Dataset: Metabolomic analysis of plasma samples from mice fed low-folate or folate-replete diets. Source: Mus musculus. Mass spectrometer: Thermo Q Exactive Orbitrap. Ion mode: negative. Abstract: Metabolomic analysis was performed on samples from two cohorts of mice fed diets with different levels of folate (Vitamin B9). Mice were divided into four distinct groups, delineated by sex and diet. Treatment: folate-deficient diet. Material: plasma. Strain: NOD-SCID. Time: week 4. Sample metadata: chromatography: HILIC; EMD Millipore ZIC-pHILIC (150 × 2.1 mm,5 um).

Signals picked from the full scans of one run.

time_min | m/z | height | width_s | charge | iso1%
9.13 | 465.305 | 4.4e4 | 25 | - | -
9.13 | 243.088 | 4.0e4 | 40 | - | -
9.13 | 234.042 | 3.9e4 | 11 | - | -
9.13 | 218.950 | 3.9e4 | 16 | - | -
9.13 | 306.089 | 3.7e4 | 11 | - | -
9.13 | 264.024 | 3.4e4 | 15 | - | -
9.13 | 231.088 | 3.0e4 | 112 | - | -
9.13 | 242.177 | 2.9e4 | 8 | - | -
9.13 | 200.174 | 2.4e4 | 22 | - | -
9.15 | 118.981 | 1.6e5 | 30 | - | -
9.15 | 148.992 | 1.3e5 | 16 | - | -
9.15 | 125.025 | 1.2e5 | 23 | - | -
9.15 | 473.240 | 1.2e5 | 21 | - | -
9.15 | 462.098 | 1.2e5 | 19 | - | -
9.15 | 417.189 | 1.1e5 | 23 | - | -
9.15 | 73.030 | 9.4e4 | 39 | - | -
9.15 | 239.023 | 8.8e4 | 37 | - | -
9.15 | 221.013 | 8.8e4 | 18 | - | -
9.15 | 157.051 | 8.6e4 | 128 | - | -
9.15 | 139.985 | 8.0e4 | 14 | - | -
9.15 | 189.077 | 7.5e4 | 35 | - | -
9.15 | 541.071 | 7.3e4 | 19 | - | -
9.15 | 554.160 | 5.5e4 | 9 | - | -
9.15 | 247.063 | 5.3e4 | 11 | - | -
9.15 | 201.039 | 5.2e4 | 12 | - | -
9.15 | 144.039 | 5.1e4 | 28 | - | -
9.15 | 420.975 | 5.0e4 | 21 | - | -
9.15 | 91.778 | 4.9e4 | 12 | - | -
9.15 | 269.088 | 4.9e4 | 11 | - | -
9.15 | 522.064 | 4.2e4 | 7 | - | -
9.15 | 299.099 | 3.8e4 | 14 | - | -
9.15 | 569.152 | 3.5e4 | 8 | - | -
9.15 | 203.093 | 3.4e4 | 33 | - | -
9.15 | 625.149 | 3.4e4 | 11 | - | -
9.15 | 172.993 | 3.2e4 | 101 | - | -
9.15 | 498.952 | 2.9e4 | 9 | - | -
9.15 | 164.036 | 2.7e4 | 11 | - | -
9.15 | 172.062 | 2.7e4 | 14 | - | -
9.15 | 239.093 | 2.6e4 | 78 | - | -
9.15 | 224.093 | 2.6e4 | 42 | - | -
9.15 | 601.038 | 2.5e4 | 7 | - | -
9.17 | 149.046 | 1.2e5 | 22 | - | -
9.17 | 75.009 | 9.0e4 | 36 | - | -
9.17 | 83.014 | 8.5e4 | 16 | - | -
9.17 | 471.080 | 6.6e4 | 12 | - | -
9.17 | 145.054 | 6.2e4 | 13 | - | -
9.17 | 244.991 | 4.9e4 | 18 | - | -
9.17 | 470.084 | 4.7e4 | 9 | - | -
9.17 | 223.009 | 4.5e4 | 16 | - | -
9.17 | 155.072 | 4.3e4 | 20 | - | -
9.17 | 244.120 | 4.0e4 | 23 | - | -
9.17 | 84.009 | 4.0e4 | 92 | - | -
9.17 | 548.060 | 3.4e4 | 13 | - | -
9.17 | 226.109 | 2.7e4 | 25 | - | -
9.17 | 210.081 | 2.6e4 | 9 | - | -
9.17 | 149.010 | 2.6e4 | 45 | - | -
9.17 | 209.024 | 2.5e4 | 6 | - | -
9.17 | 111.007 | 2.3e4 | 25 | - | -
9.19 | 555.157 | 1.1e5 | 9 | - | -
9.19 | 523.060 | 1.1e5 | 12 | 1 | 27
9.19 | 437.989 | 1.0e5 | 16 | - | -
9.19 | 549.057 | 8.8e4 | 11 | - | -
9.19 | 280.980 | 7.6e4 | 21 | - | -
9.19 | 427.073 | 6.7e4 | 15 | - | -
9.19 | 300.113 | 4.6e4 | 33 | - | -
9.19 | 381.103 | 4.6e4 | 21 | - | -
9.19 | 393.103 | 4.1e4 | 11 | - | -
9.19 | 238.987 | 4.0e4 | 18 | - | -
9.19 | 127.021 | 3.7e4 | 19 | - | -
9.19 | 204.056 | 3.6e4 | 9 | - | -
9.19 | 342.135 | 3.6e4 | 49 | - | -
9.19 | 86.033 | 3.6e4 | 21 | - | -
9.19 | 187.042 | 3.4e4 | 27 | - | -
9.19 | 227.104 | 3.0e4 | 8 | - | -
9.21 | 367.082 | 2.0e5 | 13 | - | -
9.21 | 212.835 | 1.7e5 | 91 | - | -
9.21 | 302.136 | 1.4e5 | 13 | 1 | 14
9.21 | 116.929 | 1.3e5 | 33 | - | -
9.21 | 298.990 | 1.1e5 | 22 | - | -
9.21 | 265.148 | 8.2e4 | 30 | - | -
9.21 | 516.963 | 7.9e4 | 16 | - | -
9.21 | 278.982 | 6.7e4 | 16 | - | -
9.21 | 145.015 | 5.4e4 | 15 | - | -
9.21 | 99.045 | 5.0e4 | 22 | - | -
9.21 | 342.998 | 4.9e4 | 18 | - | -
9.21 | 203.002 | 4.1e4 | 11 | - | -
9.21 | 120.997 | 3.7e4 | 54 | - | -
9.21 | 179.002 | 3.1e4 | 32 | - | -
9.21 | 219.088 | 2.6e4 | 70 | - | -
9.23 | 145.056 | 2.0e5 | 7 | - | -
9.23 | 307.115 | 1.9e5 | 11 | - | -
9.23 | 385.093 | 1.2e5 | 9 | - | -
9.23 | 321.081 | 1.1e5 | 21 | - | -
9.23 | 213.050 | 1.0e5 | 9 | - | -
9.23 | 187.109 | 8.4e4 | 9 | - | -
9.23 | 249.047 | 8.0e4 | 12 | - | -
9.23 | 216.831 | 7.0e4 | 98 | - | -
9.23 | 238.128 | 6.0e4 | 37 | - | -
9.23 | 170.083 | 4.9e4 | 40 | - | -
9.23 | 227.053 | 4.1e4 | 9 | - | -
